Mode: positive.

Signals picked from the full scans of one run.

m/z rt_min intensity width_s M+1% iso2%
443.326 16.03 1.1e2 7 - -
597.494 16.03 1.0e2 8 - -
603.525 16.03 1.0e2 3 - -
646.613 16.03 9.6e1 3 - -
674.645 16.03 7.3e1 14 - -
389.282 16.03 7.1e1 4 - -
575.404 16.03 7.0e1 7 - -
625.521 16.03 6.8e1 10 - -
417.314 16.03 5.4e1 8 - -
395.332 16.03 5.1e1 4 - -
690.673 16.03 4.9e1 10 - -
486.489 16.03 4.3e1 3 - -
647.493 16.03 4.2e1 5 - -
414.387 16.03 3.9e1 4 - -
615.503 16.04 1.3e2 3 - -
391.285 16.04 1.1e2 14 - -
451.380 16.04 1.1e2 5 - -
446.333 16.04 9.2e1 4 - -
448.369 16.04 9.1e1 29 - -
581.569 16.04 8.1e1 3 - -
698.592 16.04 8.1e1 7 - -
669.557 16.04 6.3e1 10 - -
420.339 16.04 5.9e1 8 - -
336.288 16.04 5.3e1 7 - -
638.536 16.04 5.0e1 6 - -
338.330 16.04 5.0e1 3 - -
651.654 16.04 4.6e1 7 - -
523.842 16.04 3.4e1 5 - -
542.426 16.05 1.3e2 7 - -
365.284 16.05 1.1e2 40 - -
624.629 16.05 9.6e1 8 - -
596.596 16.05 9.4e1 7 48 -
488.390 16.05 8.7e1 6 - -
338.335 16.05 6.5e1 13 - -
352.301 16.05 6.3e1 7 - -
102.084 16.05 6.2e1 8 - -
383.317 16.05 5.8e1 10 - -
149.021 16.05 5.3e1 15 - -
339.271 16.05 4.9e1 8 - -
284.911 16.05 4.5e1 5 - -
731.571 16.05 3.6e1 5 - -
382.332 16.05 3.4e1 4 - -
545.451 16.06 1.4e2 7 - -
441.357 16.06 1.3e2 8 - -
481.431 16.06 1.2e2 9 - -
504.433 16.06 1.0e2 10 - -
471.357 16.06 9.9e1 18 - -
457.343 16.06 9.9e1 28 - -
460.362 16.06 7.9e1 18 - -
354.280 16.06 6.6e1 7 - -
598.608 16.06 5.3e1 5 - -
713.596 16.06 5.1e1 3 - -
610.177 16.06 3.8e1 8 - -
503.417 16.07 1.2e2 9 - -
466.417 16.07 1.2e2 3 - -
464.407 16.07 8.0e1 3 - -
434.349 16.07 7.5e1 9 - -
428.392 16.07 6.0e1 7 - -
217.101 16.07 5.6e1 16 - -
528.547 16.07 4.9e1 3 - -
406.337 16.07 4.9e1 10 - -
744.578 16.07 4.6e1 9 - -
458.464 16.07 4.1e1 9 - -
588.532 16.07 1.4e2 5 - -
563.515 16.07 1.4e2 4 - -
533.467 16.07 1.3e2 15 - -
584.499 16.07 1.3e2 4 - -
587.500 16.07 1.3e2 4 - -
473.360 16.07 1.2e2 4 - -
636.635 16.07 1.1e2 4 - -
626.547 16.07 8.4e1 4 - -
664.659 16.07 7.9e1 19 - -
583.480 16.07 7.8e1 4 - -
462.389 16.07 7.7e1 4 - -
698.607 16.07 7.5e1 7 - -
429.315 16.07 7.4e1 15 - -
714.580 16.07 7.2e1 4 - -
663.467 16.07 6.2e1 10 - -
394.342 16.07 6.2e1 5 - -
403.299 16.07 5.7e1 11 - -
387.270 16.07 4.8e1 6 - -
630.456 16.07 4.1e1 5 - -
426.387 16.08 1.5e2 13 - -
438.378 16.08 1.4e2 22 - -
437.366 16.08 1.4e2 12 - -
144.981 16.08 1.3e2 63 - -
622.617 16.08 1.2e2 5 - -
409.344 16.08 1.1e2 56 - -
632.596 16.08 1.1e2 3 - -
367.301 16.08 9.3e1 6 - -
474.380 16.08 7.5e1 8 - -
658.630 16.08 6.6e1 6 - -
407.325 16.08 6.3e1 4 - -
313.237 16.08 6.0e1 6 - -
387.262 16.08 6.0e1 12 - -
341.282 16.08 5.9e1 6 - -
293.278 16.08 5.2e1 7 - -
398.357 16.08 4.3e1 5 - -
751.518 16.08 4.1e1 3 - -
760.578 16.08 4.0e1 7 - -
